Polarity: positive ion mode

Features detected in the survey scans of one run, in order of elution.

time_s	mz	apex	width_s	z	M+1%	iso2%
1047	327.242	1.6e1	5	-	-	-
1047	611.628	4.2e1	9	-	-	-
1047	525.523	3.8e1	11	-	-	-
1047	906.814	3.7e1	8	-	-	-
1047	605.903	3.5e1	6	-	-	-
1047	718.714	3.1e1	6	-	-	-
1047	692.693	2.9e1	4	-	-	-
1047	466.436	2.8e1	7	-	-	-
1047	519.471	2.5e1	6	-	-	-
1048	666.679	4.5e1	3	-	-	-
1048	670.634	4.0e1	4	-	-	-
1048	468.449	2.1e1	5	-	-	-
1048	679.692	3.6e1	3	-	-	-
1048	556.572	3.6e1	6	-	-	-
1048	511.506	2.8e1	7	-	-	-
1048	505.445	2.0e1	7	-	-	-
1049	605.575	6.0e1	24	-	-	-
1049	572.517	4.4e1	5	-	-	-
1049	974.805	3.7e1	7	-	-	-
1049	422.352	3.6e1	4	-	-	-
1049	484.484	3.4e1	14	-	-	-
1049	730.729	2.9e1	9	-	-	-
1049	493.447	2.4e1	4	-	-	-
1049	770.837	5.7e1	6	-	-	-
1049	686.660	4.7e1	8	-	-	-
1049	532.479	4.5e1	9	-	-	-
1049	603.551	4.3e1	4	-	-	-
1049	500.523	2.5e1	4	-	-	-
1049	556.481	1.9e1	6	-	-	-
1049	147.933	1.9e1	10	-	-	-
1050	510.502	6.4e1	13	-	-	-
1050	607.598	6.4e1	22	-	-	-
1050	520.481	5.9e1	16	-	-	-
1050	623.628	5.9e1	9	-	-	-
1050	672.641	5.4e1	25	-	-	-
1050	652.668	5.3e1	5	-	-	-
1050	531.447	2.3e1	6	-	-	-
1050	567.571	5.2e1	13	-	-	-
1050	597.608	4.8e1	3	-	-	-
1050	544.488	3.9e1	5	-	-	-
1050	569.564	3.3e1	3	-	-	-
1050	730.708	2.6e1	7	-	-	-
1050	326.880	2.6e1	6	-	-	-
1050	141.956	1.6e1	3	-	-	-
1050	456.447	1.6e1	4	-	-	-
1051	581.580	5.1e1	11	-	-	-
1051	575.523	4.2e1	8	-	-	-
1051	809.846	2.4e1	5	-	-	-
1051	480.437	2.3e1	6	-	-	-
1051	507.454	2.1e1	3	-	-	-
1051	236.962	2.1e1	4	-	-	-
1051	717.698	1.8e1	3	-	-	-
1051	496.479	5.2e1	4	1	49	-
1051	690.689	4.7e1	6	-	-	-
1051	558.500	4.4e1	12	-	-	-
1051	673.651	3.1e1	5	-	-	-
1051	587.530	3.0e1	10	-	-	-
1051	689.679	2.8e1	6	-	-	-
1051	559.515	2.4e1	3	-	-	-
1051	641.574	2.4e1	7	-	-	-
1051	585.620	2.0e1	3	-	-	-
1051	977.770	1.4e1	3	-	-	-
1052	674.652	6.3e1	23	1	54	-
1052	621.617	6.3e1	17	-	-	-
1052	494.471	4.7e1	6	1	42	-
1052	406.335	4.6e1	8	-	-	-
1052	478.441	2.7e1	7	-	-	-
1052	720.740	2.7e1	6	-	-	-
1052	470.481	2.2e1	7	-	-	-
1052	530.847	2.2e1	5	-	-	-
1052	638.536	1.8e1	3	-	-	-
1052	703.880	1.7e1	4	-	-	-
1052	710.653	1.7e1	4	-	-	-
1052	560.520	6.3e1	3	-	-	-
1052	614.565	5.1e1	5	-	-	-
1052	617.577	4.0e1	3	-	-	-
1052	643.593	3.8e1	6	-	-	-
1052	714.681	3.5e1	10	-	-	-
1052	466.432	2.5e1	4	-	-	-
1052	470.467	2.2e1	4	-	-	-
1052	711.652	1.4e1	5	-	-	-
1053	498.498	4.7e1	16	-	-	-
1053	700.673	3.8e1	6	1	60	-
1053	561.514	3.3e1	6	-	-	-
1053	425.365	2.7e1	4	-	-	-
1053	643.576	2.7e1	6	-	-	-
1053	393.293	2.6e1	3	-	-	-
1053	655.605	2.4e1	4	-	-	-
1053	533.496	1.9e1	7	-	-	-
1053	473.354	1.4e1	5	-	-	-
1053	609.608	5.5e1	10	-	-	-
1053	633.614	5.4e1	12	-	-	-
1053	413.275	5.1e1	6	-	-	-
1053	508.479	5.0e1	5	-	-	-
1053	553.550	4.8e1	13	-	-	-
1053	619.599	4.6e1	5	-	-	-
1053	551.531	4.4e1	8	-	-	-
1053	556.582	3.9e1	5	-	-	-
1053	704.694	3.6e1	4	-	-	-
1053	487.357	3.5e1	4	-	-	-
1053	399.314	3.0e1	4	-	-	-
1054	579.565	6.0e1	3	-	-	-
1054	565.548	5.4e1	8	-	-	-
1054	633.605	5.2e1	4	-	-	-
1054	512.517	5.1e1	6	-	-	-
1054	686.654	4.6e1	5	-	-	-
1054	647.619	3.9e1	4	-	-	-
1054	684.648	2.9e1	4	-	-	-
1054	841.810	2.3e1	9	-	-	-
1054	513.400	2.1e1	8	-	-	-
1054	593.573	5.3e1	7	-	-	-
1054	577.551	4.8e1	14	-	-	-
1054	583.600	4.6e1	3	-	-	-
1054	663.652	4.3e1	6	-	-	-
1054	401.939	3.6e1	4	-	-	-
1054	720.727	2.8e1	6	-	-	-
1054	665.675	2.7e1	5	-	-	-
1054	689.532	1.7e1	5	-	-	-
1055	637.635	5.0e1	7	-	-	-
1055	129.989	3.5e1	18	-	-	-
1055	617.568	3.5e1	4	-	-	-
1055	679.697	2.2e1	8	-	-	-
1055	357.263	2.2e1	5	-	-	-
1055	545.485	2.1e1	5	-	-	-
1055	468.455	1.9e1	3	-	-	-
1055	472.473	1.5e1	4	-	-	-
1055	699.683	1.3e1	4	-	-	-
1055	492.459	3.6e1	5	-	-	-
1055	563.526	3.2e1	3	-	-	-
1055	742.699	1.4e1	3	-	-	-
1056	555.571	3.0e1	7	-	-	-
1056	326.877	2.4e1	7	-	-	-
1056	734.791	5.1e1	10	-	-	-
1056	102.129	2.4e1	6	-	-	-
1056	1013.804	1.8e1	3	-	-	-
1057	631.590	4.3e1	9	-	-	-
1057	586.530	3.9e1	6	-	-	-
1057	688.662	3.8e1	4	-	-	-
1057	506.476	3.4e1	4	-	-	-
1057	393.302	2.1e1	3	-	-	-
1057	447.900	2.1e1	13	-	-	-
1057	651.864	1.9e1	3	-	-	-
1057	556.854	1.4e1	3	-	-	-
1057	413.266	4.1e1	4	-	-	-
1057	673.877	3.4e1	8	-	-	-
1057	938.755	3.4e1	9	-	-	-
1057	691.679	2.4e1	6	-	-	-
1057	744.738	1.7e1	8	-	-	-
1058	666.811	4.5e1	10	-	-	-
1058	1346.689	2.0e1	9	-	-	-
1058	705.701	1.9e1	6	-	-	-
1058	581.573	5.5e1	5	-	-	-
1058	716.711	2.7e1	4	-	-	-
1058	687.653	2.6e1	8	-	-	-
1058	1586.681	2.4e1	4	-	-	-
1058	940.794	1.9e1	6	-	-	-
1058	505.442	1.4e1	5	-	-	-
1059	526.532	5.4e1	11	-	-	-
1059	802.788	4.6e1	21	-	-	-
1059	877.849	4.2e1	13	-	-	-
1059	1006.746	3.3e1	11	-	-	-
1059	1043.790	2.6e1	5	-	-	-
1059	492.447	2.4e1	4	-	-	-
1059	726.694	2.0e1	8	-	-	-
1059	385.297	1.9e1	5	-	-	-
1059	855.812	1.7e1	6	-	-	-
1059	624.640	5.7e1	4	-	-	-
1059	672.638	5.1e1	4	-	-	-
1059	664.660	5.0e1	2	-	-	-
1059	945.828	3.9e1	4	-	-	-
1059	1081.799	3.0e1	5	-	-	-
1059	1217.791	2.8e1	9	-	-	-
1059	940.804	1.9e1	5	-	-	-
1059	1278.697	1.9e1	5	-	-	-
1060	809.859	6.1e1	11	-	-	-
1060	652.669	5.8e1	7	-	-	-
1060	673.888	5.2e1	7	-	-	-
1060	611.616	3.3e1	3	-	-	-
1060	570.588	3.1e1	3	-	-	-
1060	1142.713	2.7e1	5	-	-	-
1060	787.830	1.9e1	4	-	-	-
1060	741.875	6.6e1	12	-	-	-
1060	638.649	5.8e1	6	-	-	-
1060	1246.777	5.3e1	4	-	-	-
1060	619.593	4.8e1	9	-	-	-
1060	1314.739	4.6e1	8	-	-	-
1060	870.774	4.5e1	8	-	-	-
1060	719.856	1.8e1	3	-	-	-
1060	476.414	1.7e1	8	-	-	-
1061	1382.743	4.2e1	5	-	-	-
1061	649.636	4.1e1	7	-	-	-
1061	532.488	3.9e1	5	-	-	-
1061	771.855	3.2e1	9	1	51	-
1061	839.853	3.0e1	5	-	-	-
1061	541.561	2.7e1	4	-	-	-
1061	706.715	2.7e1	5	-	-	-
1061	105.956	2.6e1	9	-	-	-
1061	615.575	2.4e1	5	-	-	-
1061	1126.776	1.8e1	4	-	-	-
1061	673.643	2.8e1	4	-	-	-
1061	1518.710	2.7e1	2	-	-	-
1061	468.450	2.0e1	4	-	-	-
1062	1246.751	6.4e1	6	-	-	-
1062	469.925	6.3e1	22	-	-	-
1062	635.626	4.4e1	5	-	-	-
1062	537.913	4.2e1	11	-	-	-
1062	639.657	3.7e1	12	-	-	-
1062	563.522	3.5e1	5	-	-	-
1062	1074.747	3.0e1	9	-	-	-
1062	242.927	2.9e1	8	-	-	-
1062	480.451	2.4e1	4	-	-	-
1062	582.868	2.1e1	6	-	-	-
1062	650.847	2.1e1	4	-	-	-
1062	1032.803	1.9e1	4	-	-	-
1062	1076.819	1.8e1	4	-	-	-
1062	686.644	4.4e1	6	-	-	-
1062	802.783	3.9e1	5	-	-	-
1062	688.673	3.9e1	4	1	64	-
1062	628.581	3.9e1	3	-	-	-
1062	1013.816	3.7e1	5	-	-	-
1062	670.637	3.1e1	5	-	-	-
1062	523.500	2.8e1	3	-	-	-
1062	1217.773	2.7e1	5	-	-	-
1062	547.499	2.5e1	3	-	-	-
1062	507.458	1.8e1	5	-	-	-
1063	676.666	5.7e1	8	1	61	-
1063	567.566	4.8e1	6	-	-	-
1063	565.560	4.7e1	3	-	-	-
1063	506.468	3.5e1	9	-	-	-
1063	922.802	2.1e1	7	-	-	-
1063	1278.686	2.0e1	6	-	-	-
1063	243.939	1.7e1	4	-	-	-
1063	579.561	5.1e1	5	-	-	-
1063	546.501	4.4e1	7	-	-	-
1063	663.662	3.8e1	7	-	-	-
1063	569.582	3.3e1	8	-	-	-
1063	700.675	3.3e1	4	-	-	-
1063	484.489	2.9e1	5	-	-	-
1063	840.844	1.3e1	3	-	-	-
1063	651.852	1.3e1	4	-	-	-
1064	605.583	5.4e1	7	-	-	-
1064	652.665	5.3e1	5	-	-	-
1064	605.906	4.5e1	5	-	-	-
1064	692.707	4.2e1	9	-	-	-
1064	642.601	4.1e1	5	-	-	-
1064	668.611	3.4e1	7	-	-	-
1064	661.633	3.3e1	6	-	-	-
1064	413.266	3.2e1	5	-	-	-
1064	1111.802	1.9e1	4	-	-	-
1064	828.813	1.6e1	4	-	-	-
1064	593.576	5.7e1	4	-	-	-
1064	673.882	5.0e1	7	-	-	-
1064	741.865	4.8e1	5	-	-	-
1064	614.555	4.5e1	8	-	-	-
1064	651.660	4.0e1	3	-	-	-
1064	406.322	3.5e1	4	-	-	-
1064	701.668	3.2e1	3	-	-	-
1064	641.573	2.0e1	5	-	-	-
1064	599.534	1.6e1	4	-	-	-
1065	621.604	5.9e1	3	-	-	-
1065	522.502	5.8e1	9	-	-	-
1065	510.496	5.2e1	9	-	-	-
1065	508.484	5.1e1	11	-	-	-
1065	520.491	4.4e1	4	-	-	-
1065	401.937	3.5e1	4	-	-	-
1065	542.553	3.4e1	5	-	-	-
1065	665.663	3.2e1	5	-	-	-
1065	716.703	3.0e1	6	-	-	-
1065	521.476	2.8e1	4	-	-	-
1065	696.642	2.8e1	8	-	-	-
1065	504.446	2.7e1	5	-	-	-
1065	530.466	2.6e1	5	-	-	-
1065	527.423	2.2e1	8	-	-	-
1065	470.462	2.3e1	9	-	-	-
1065	657.620	2.0e1	5	-	-	-
1065	854.781	1.6e1	4	-	-	-
1065	672.845	1.0e1	3	-	-	-
1066	644.600	6.2e1	3	-	-	-
1066	658.624	5.5e1	4	-	-	-
1066	609.609	5.0e1	3	-	-	-
1066	672.632	5.0e1	8	-	-	-
1066	617.582	4.6e1	4	-	-	-
1066	600.539	4.4e1	5	-	-	-
1066	496.473	4.3e1	5	-	-	-
1066	682.610	2.1e1	4	-	-	-
1066	1285.739	1.4e1	4	-	-	-
1066	628.580	5.0e1	2	-	-	-
1066	563.533	4.5e1	7	-	-	-
1066	539.528	3.8e1	4	-	-	-
1066	661.654	3.5e1	4	-	-	-
1066	498.504	3.2e1	3	-	-	-
1066	625.648	3.1e1	7	-	-	-
1066	719.843	2.5e1	3	-	-	-
1066	422.344	2.1e1	6	-	-	-
1066	338.341	2.0e1	9	-	-	-
1066	990.803	1.1e1	3	-	-	-
1067	520.477	5.1e1	6	-	-	-
1067	678.681	4.9e1	11	-	-	-
1067	647.620	4.6e1	9	-	-	-
1067	787.816	2.1e1	4	-	-	-
1067	571.480	2.0e1	4	-	-	-
1067	677.676	3.2e1	5	-	-	-
1067	682.623	2.5e1	5	-	-	-
1069	683.621	2.4e1	5	-	-	-
1070	117.961	6.1e1	2	-	-	-
1070	178.990	3.5e1	4	-	-	-
1070	195.994	2.7e1	5	-	-	-
1070	148.966	2.7e1	3	-	-	-
1071	137.972	6.4e1	3	-	-	-
1071	358.813	4.1e1	5	-	-	-
1071	157.999	2.6e1	5	-	-	-
1072	110.520	5.3e1	14	-	-	-
1072	330.794	1.8e1	3	-	-	-
1073	156.970	4.8e1	8	-	-	-
1073	253.840	4.3e1	4	-	-	-
1073	213.890	3.1e1	4	-	-	-
1074	270.885	5.0e1	6	-	-	-
1074	463.726	2.1e1	4	-	-	-
1074	187.957	1.9e1	4	-	-	-
1075	156.967	6.0e1	7	-	-	-
1075	184.987	5.0e1	4	-	-	-
1075	140.954	3.6e1	4	-	-	-
1075	271.894	3.1e1	4	-	-	-
1075	117.936	2.7e1	14	-	-	-
1075	525.707	2.2e1	6	-	-	-
1075	376.806	1.9e1	4	-	-	-
1076	256.889	4.9e1	4	-	-	-
1076	244.870	2.6e1	5	-	-	-
1076	263.863	3.7e1	12	-	-	-
1076	146.978	3.5e1	12	-	-	-
1076	527.716	1.6e1	3	-	-	-
1077	451.788	2.5e1	4	-	-	-
1077	455.763	4.5e1	4	-	-	-
1077	103.961	2.3e1	5	-	-	-
1077	127.456	2.1e1	16	-	-	-
1077	693.619	1.3e1	5	-	-	-
1078	155.989	3.2e1	9	-	-	-
1078	309.842	2.7e1	5	-	-	-
1078	105.959	2.0e1	7	-	-	-
1078	652.659	1.8e1	4	-	-	-
1078	656.620	1.1e1	3	-	-	-
1078	410.772	4.0e1	6	-	-	-
1078	109.023	2.3e1	8	-	-	-
1078	136.462	2.2e1	8	-	-	-
1078	533.678	1.8e1	4	-	-	-
1078	225.904	1.5e1	4	-	-	-
1078	613.654	1.5e1	3	-	-	-
1078	160.965	1.2e1	7	-	-	-
1079	338.843	6.2e1	10	-	-	-
1079	125.470	2.8e1	13	-	-	-
1079	122.965	1.5e1	9	-	-	-
1079	186.460	1.5e1	3	-	-	-
1079	223.911	3.6e1	6	-	-	-
1079	133.970	2.5e1	12	-	-	-
1079	249.386	2.3e1	6	-	-	-
1080	236.945	3.7e1	5	-	-	-
1080	412.767	2.8e1	5	-	-	-
1080	256.894	2.6e1	5	-	-	-
1080	427.778	1.6e1	3	-	-	-
1080	144.933	1.6e1	6	-	-	-
1080	498.713	1.4e1	4	-	-	-
1080	375.788	1.3e1	4	-	-	-
1080	385.824	6.5e1	10	-	-	-
1080	100.510	2.5e1	11	-	-	-
1080	134.475	2.2e1	8	-	-	-
1080	151.953	1.7e1	5	-	-	-
1081	210.923	5.0e1	9	-	-	-
1081	275.894	4.7e1	7	-	-	-
1081	415.752	3.4e1	7	-	-	-
1081	140.958	2.8e1	11	-	-	-
1081	503.758	2.3e1	6	-	-	-
1081	573.700	2.1e1	6	-	-	-
1081	387.817	2.1e1	6	-	-	-
1081	507.721	1.3e1	9	-	-	-
1081	260.897	1.8e1	4	-	-	-
1081	361.799	1.1e1	6	-	-	-
1082	165.450	5.4e1	15	-	-	-
1082	386.835	4.0e1	7	-	-	-
1082	133.973	2.6e1	6	-	-	-
1082	338.849	5.9e1	3	-	-	-
1082	363.792	3.2e1	3	-	-	-
1082	291.853	2.1e1	4	-	-	-
1082	134.478	2.0e1	7	-	-	-
1082	532.686	1.7e1	5	-	-	-
1082	199.987	1.2e1	3	-	-	-
1083	408.793	3.8e1	7	-	-	-
1083	490.730	2.7e1	6	-	-	-
1083	276.897	2.5e1	4	-	-	-
1083	261.900	2.4e1	5	-	-	-
1083	225.896	2.0e1	5	-	-	-
1083	184.976	4.2e1	7	-	-	-
1083	210.928	3.6e1	4	-	-	-
1083	223.916	2.9e1	6	-	-	-
1083	456.764	1.5e1	3	-	-	-
1084	306.879	2.7e1	4	-	-	-
1084	140.994	1.7e1	7	-	-	-
1084	187.960	1.5e1	7	-	-	-
1084	556.705	1.2e1	4	-	-	-
1084	259.889	4.7e1	7	-	-	-
1084	174.950	1.6e1	3	-	-	-
